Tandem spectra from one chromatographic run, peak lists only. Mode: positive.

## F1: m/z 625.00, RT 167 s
major (over 10%):
99.008,138.056,193.966,204.982,215.053,261.132,273.095,274.098,275.110,289.064
minor (up to 10%):
108.045,121.028,213.008,240.160,258.171,262.136,279.095,295.077

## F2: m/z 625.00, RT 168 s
major (over 10%):
99.008,108.045,138.056,204.982,213.008,215.053,261.132,273.095,274.098,275.110,289.062
minor (up to 10%):
121.028,193.967,224.165,231.019,240.160,258.170,295.078

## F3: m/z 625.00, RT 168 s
major (over 10%):
99.008,204.981,215.053,261.131,273.095,274.098,275.110,289.061
minor (up to 10%):
108.045,121.028,138.055,157.050,213.008,224.165,231.019,240.160,262.135,295.077

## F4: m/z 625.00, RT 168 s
major (over 10%):
99.008,204.982,213.008,215.053,261.132,273.095,274.098,275.110,289.061
minor (up to 10%):
108.045,157.050,231.019,240.160,258.171,262.136,279.094,295.077,313.034

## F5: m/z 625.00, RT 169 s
major (over 10%):
99.008,204.982,215.053,261.132,273.095,274.098,275.110,289.060
minor (up to 10%):
108.045,121.028,157.050,213.008,231.019,240.160,258.171,262.136,295.078,313.033

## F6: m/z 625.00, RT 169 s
major (over 10%):
99.008,204.982,215.053,261.132,273.095,274.098,275.110,289.061
minor (up to 10%):
108.045,121.028,157.050,213.008,231.019,240.160,258.170,262.135,295.077,313.033

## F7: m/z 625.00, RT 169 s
major (over 10%):
99.008,204.982,215.053,261.131,262.135,273.095,274.098,275.110,289.061
minor (up to 10%):
108.045,121.028,157.050,193.966,213.008,231.018,240.160,258.170,295.077

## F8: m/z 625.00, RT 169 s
major (over 10%):
99.008,204.981,215.053,261.132,262.136,273.095,289.060
minor (up to 10%):
108.045,121.028,193.967,201.047,213.008,240.160,258.171,274.098,275.110,279.094,295.078

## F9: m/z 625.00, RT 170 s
major (over 10%):
204.982,215.053,261.132,262.135,273.095
minor (up to 10%):
99.008,108.045,121.028,193.967,201.047,213.008,240.160,258.171,274.098,279.094,289.061,295.078,371.008

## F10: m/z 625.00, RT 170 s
major (over 10%):
204.982,215.054,261.132,262.135,273.095
minor (up to 10%):
99.008,108.045,121.029,160.991,193.967,201.048,213.008,261.295,274.098,277.096,279.095,289.060,371.008

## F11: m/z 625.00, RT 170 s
major (over 10%):
204.982,215.053,261.132,262.135,273.095
minor (up to 10%):
99.008,108.045,121.028,160.991,193.967,201.048,213.008,231.019,261.295,274.098,279.095,289.060,371.008

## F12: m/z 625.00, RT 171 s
major (over 10%):
204.982,215.053,261.132,262.136,273.095
minor (up to 10%):
99.008,108.045,121.029,160.991,193.967,213.008,231.019,274.099,279.094,289.061,295.077,371.009,407.190

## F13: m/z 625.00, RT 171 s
major (over 10%):
99.008,193.967,204.982,215.053,261.132,262.136,273.095,289.060
minor (up to 10%):
108.045,121.028,201.047,213.008,231.018,274.099,279.095,295.078,371.008,407.189

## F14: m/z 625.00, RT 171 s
major (over 10%):
99.008,121.028,193.967,204.981,215.053,261.132,273.095,274.098,289.061,295.078,371.008
minor (up to 10%):
108.045,160.991,201.047,213.008,231.018,279.095,407.189

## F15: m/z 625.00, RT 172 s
major (over 10%):
99.008,108.045,121.028,160.992,193.966,201.047,204.981,215.053,261.131,273.095,274.099,279.094,289.061,295.077,371.008
minor (up to 10%):
138.055,213.007,407.189

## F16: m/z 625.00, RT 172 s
major (over 10%):
99.008,108.045,121.028,138.056,160.992,193.967,201.047,204.982,210.077,215.053,261.132,273.095,274.098,279.095,289.061,352.997,371.008,407.188

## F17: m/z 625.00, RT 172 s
major (over 10%):
108.045,121.029,138.055,160.991,193.967,201.047,204.981,209.003,210.077,215.053,237.956,273.095,274.098,279.095,293.030,352.998,371.008,407.189

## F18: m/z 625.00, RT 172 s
major (over 10%):
108.045,121.028,138.056,160.991,193.967,201.047,204.981,209.003,210.076,215.053,237.957,273.095,274.098,279.094,293.031,352.998,371.008,407.189

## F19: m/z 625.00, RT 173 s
major (over 10%):
108.045,121.029,138.055,160.991,193.967,201.047,204.981,209.003,215.053,220.134,237.957,273.095,274.098,279.094,293.030,352.997,371.008,407.189

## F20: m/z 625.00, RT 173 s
major (over 10%):
121.029,138.056,160.991,193.967,201.047,204.981,209.003,215.053,237.957,273.095,274.098,279.094,281.148,293.031,352.997,357.020,371.008,407.189

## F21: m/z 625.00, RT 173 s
major (over 10%):
121.029,138.056,158.097,160.991,193.967,201.047,204.981,209.003,215.053,237.957,273.095,279.094,281.148,293.030,352.997,357.020,371.008,407.189

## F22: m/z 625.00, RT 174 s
major (over 10%):
121.028,138.055,158.096,160.991,193.966,201.048,204.981,209.003,215.053,237.957,273.095,293.031,352.997,357.020,371.008,407.189
minor (up to 10%):
279.094,389.106

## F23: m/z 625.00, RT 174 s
major (over 10%):
121.028,158.097,160.991,193.967,204.981,209.003,215.053,237.957,273.095,279.095,293.030,352.997,357.019,371.008,407.189
minor (up to 10%):
201.047,274.099,337.020

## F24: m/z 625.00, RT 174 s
major (over 10%):
121.028,158.097,160.991,193.966,204.981,209.003,215.053,237.956,273.095,274.098,279.094,293.031,352.997,357.019,371.008,407.189
minor (up to 10%):
201.047,337.020

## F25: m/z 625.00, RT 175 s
major (over 10%):
121.029,158.097,160.992,193.967,204.981,209.003,215.053,237.957,273.095,274.099,293.030,352.998,371.008
minor (up to 10%):
143.074,279.095,289.061,357.020,407.188

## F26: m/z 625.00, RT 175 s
major (over 10%):
121.028,158.097,160.991,193.967,204.981,215.054,237.957,273.095,274.099,289.061,352.997,371.008
minor (up to 10%):
99.008,143.074,209.003,293.030,295.077,407.189

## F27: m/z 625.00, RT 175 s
major (over 10%):
96.045,99.008,121.028,143.074,158.097,160.992,193.967,204.982,215.053,273.095,274.098,289.061,295.078,371.009
minor (up to 10%):
115.054,213.008,279.094,407.189

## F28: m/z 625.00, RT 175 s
major (over 10%):
96.045,99.008,143.073,158.097,204.981,215.053,273.095,274.098,289.060,295.077
minor (up to 10%):
115.055,121.028,138.056,193.967,213.007,279.094,371.007,407.188

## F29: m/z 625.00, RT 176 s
major (over 10%):
96.045,99.008,115.055,143.074,158.097,204.982,215.053,273.095,274.098,289.061,295.077
minor (up to 10%):
138.055,152.070,190.123,201.047,279.094,389.106,407.190

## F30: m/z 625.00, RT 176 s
major (over 10%):
96.045,99.008,115.055,138.056,143.074,152.071,158.097,201.047,215.053,273.095,274.098,279.095,295.078,407.189
minor (up to 10%):
157.088,204.982,289.061,389.106

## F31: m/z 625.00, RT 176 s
major (over 10%):
96.045,99.008,115.055,138.056,143.074,152.071,157.089,158.097,201.047,215.053,273.095,274.098,279.094,295.077,389.106,407.188
minor (up to 10%):
121.065,289.061

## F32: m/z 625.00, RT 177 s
major (over 10%):
84.960,91.054,99.008,112.113,115.054,138.055,143.073,152.070,157.088,158.097,201.048,215.053,273.095,274.099,279.094,295.077,389.106,407.189

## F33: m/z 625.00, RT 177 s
major (over 10%):
84.960,91.055,99.008,112.113,115.055,121.066,138.056,143.074,152.071,158.097,201.047,215.054,273.095,274.099,279.094,295.078,389.106,407.189

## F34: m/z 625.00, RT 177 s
major (over 10%):
84.960,91.055,112.112,115.055,121.066,134.097,138.055,143.074,152.070,158.097,201.048,215.053,273.095,274.099,279.094,389.106,407.190,451.215

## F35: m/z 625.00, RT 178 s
major (over 10%):
84.960,91.055,112.112,115.055,121.066,134.096,138.056,152.071,158.097,201.047,215.053,273.095,279.095,303.143,345.153,389.106,407.189,451.214

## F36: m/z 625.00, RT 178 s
major (over 10%):
84.960,91.055,99.008,112.112,121.065,134.097,138.055,152.069,158.097,201.047,215.053,273.095,279.095,319.136,345.152,389.107,407.189,451.214

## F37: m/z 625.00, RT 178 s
major (over 10%):
84.960,112.112,121.066,134.097,138.055,152.069,158.097,166.052,201.047,215.053,273.095,279.094,281.149,319.137,345.152,389.106,407.190,451.216

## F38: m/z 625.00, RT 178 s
major (over 10%):
84.960,112.113,121.066,138.055,152.068,166.050,167.084,201.047,215.053,273.095,279.094,281.148,319.137,333.117,345.152,389.106,407.189,451.216

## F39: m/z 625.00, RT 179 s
major (over 10%):
84.960,112.113,121.066,138.055,152.067,166.051,167.084,201.047,215.053,222.056,273.095,279.095,281.148,319.138,345.152,389.106,407.189,451.215

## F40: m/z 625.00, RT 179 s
major (over 10%):
84.960,112.113,121.066,138.056,152.067,166.051,167.084,201.047,222.056,273.095,279.094,281.148,319.137,333.117,345.153,389.106,407.188,451.216

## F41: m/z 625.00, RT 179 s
major (over 10%):
84.960,112.113,121.066,138.055,166.051,201.047,222.056,273.095,279.094,281.148,319.137,333.117,345.153,389.107,407.188,451.216,455.153,465.195

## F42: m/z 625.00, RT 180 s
major (over 10%):
84.960,100.113,112.113,121.066,138.056,166.051,201.047,222.056,249.158,273.095,279.094,281.148,319.137,333.116,345.152,389.106,451.214,455.153

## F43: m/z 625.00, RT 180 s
major (over 10%):
91.055,100.112,112.113,121.066,138.056,201.047,222.056,249.158,273.095,279.094,305.158,319.138,333.116,345.152,389.106,451.215,455.154,465.195

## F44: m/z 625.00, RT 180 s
major (over 10%):
84.960,100.113,112.113,121.066,138.056,201.047,222.055,249.158,273.095,279.094,305.158,319.137,333.116,345.153,389.106,393.248,451.215,455.153

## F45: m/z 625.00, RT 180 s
major (over 10%):
84.960,100.112,112.113,138.056,201.048,222.056,249.158,250.161,261.132,273.095,279.094,305.158,319.137,345.152,393.248,451.215,455.153,465.195

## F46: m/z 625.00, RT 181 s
major (over 10%):
100.113,138.056,201.047,222.056,249.158,250.162,273.095,279.094,305.158,319.137,345.152,451.216
minor (up to 10%):
112.113,209.165,227.176,261.132,389.107,455.152

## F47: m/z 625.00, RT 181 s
major (over 10%):
100.113,138.056,222.056,249.158,250.161,279.094,305.157,319.137
minor (up to 10%):
112.113,134.097,201.047,209.166,227.176,261.131,345.152,393.247,451.215,455.153

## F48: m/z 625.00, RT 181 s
major (over 10%):
100.113,222.056,249.158,250.162,305.158,319.137
minor (up to 10%):
83.086,112.113,134.097,138.056,201.047,209.166,227.176,261.132,279.094,393.247,451.214,455.153

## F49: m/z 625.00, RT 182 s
major (over 10%):
100.112,138.055,222.056,249.158,250.161,305.158,319.137
minor (up to 10%):
112.112,146.064,157.050,201.047,209.165,227.176,261.131,279.094,393.247,451.215,455.153

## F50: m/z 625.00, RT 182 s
major (over 10%):
100.113,138.055,222.056,249.158,250.161,305.158,319.137
minor (up to 10%):
112.113,146.064,157.050,201.047,209.166,227.176,261.133,279.094,393.248,451.216,455.153

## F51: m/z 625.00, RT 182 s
major (over 10%):
100.113,138.055,222.056,249.158,250.161,305.158,319.137
minor (up to 10%):
83.086,112.113,146.063,157.050,201.048,209.165,227.176,279.094,389.106,393.247,451.215

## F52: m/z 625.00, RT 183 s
major (over 10%):
100.113,138.056,249.158,250.162,305.158,319.137
minor (up to 10%):
112.113,157.051,201.047,209.166,222.056,227.177,261.132,279.094,306.162,389.106,393.247,451.215

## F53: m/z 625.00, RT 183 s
major (over 10%):
100.113,249.158,250.161,305.158,319.137
minor (up to 10%):
112.112,138.055,157.050,201.047,209.165,222.056,227.176,279.094,306.163,389.106,393.248,451.215,455.154

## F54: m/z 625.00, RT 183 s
major (over 10%):
100.113,249.158,250.162,305.158,319.137
minor (up to 10%):
112.113,130.051,157.050,201.047,209.166,227.176,261.132,279.095,306.163,389.107,393.248,451.216,455.153

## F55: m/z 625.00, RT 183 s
major (over 10%):
100.113,249.158,250.161,305.158,319.137
minor (up to 10%):
83.086,108.045,112.112,157.050,201.047,209.165,227.177,279.095,306.162,389.107,393.247,451.215,455.154

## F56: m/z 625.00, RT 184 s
major (over 10%):
100.113,249.158,250.162,305.158,319.137
minor (up to 10%):
83.086,98.097,108.045,157.051,201.047,209.166,227.176,279.094,306.162,389.106,393.248,451.215,455.153

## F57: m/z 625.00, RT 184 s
major (over 10%):
100.113,249.158,250.161,305.158
minor (up to 10%):
83.086,108.045,112.112,130.051,157.050,201.048,209.166,227.176,279.094,306.162,319.137,393.247,451.215,455.153

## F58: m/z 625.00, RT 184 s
major (over 10%):
100.113,249.158,250.161,305.158
minor (up to 10%):
83.086,101.116,108.045,130.051,157.050,201.047,209.166,227.176,279.095,306.162,319.137,393.247,451.216,455.152

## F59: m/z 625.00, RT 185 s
major (over 10%):
100.113,249.158,250.161,305.158
minor (up to 10%):
83.086,108.045,112.113,130.051,157.051,201.047,209.166,227.176,279.095,306.162,319.137,393.248,451.215,455.153

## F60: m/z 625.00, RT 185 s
major (over 10%):
100.113,249.158,250.161,305.158,306.162,319.137
minor (up to 10%):
83.086,108.045,112.113,130.051,157.050,201.048,209.165,227.176,279.094,393.248,451.215,455.152

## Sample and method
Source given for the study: cover crops
Study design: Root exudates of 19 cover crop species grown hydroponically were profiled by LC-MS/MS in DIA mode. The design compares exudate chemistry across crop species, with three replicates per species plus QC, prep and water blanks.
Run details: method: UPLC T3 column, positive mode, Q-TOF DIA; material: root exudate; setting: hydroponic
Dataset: CoverCrop RootExudates LCMS/MS DIA
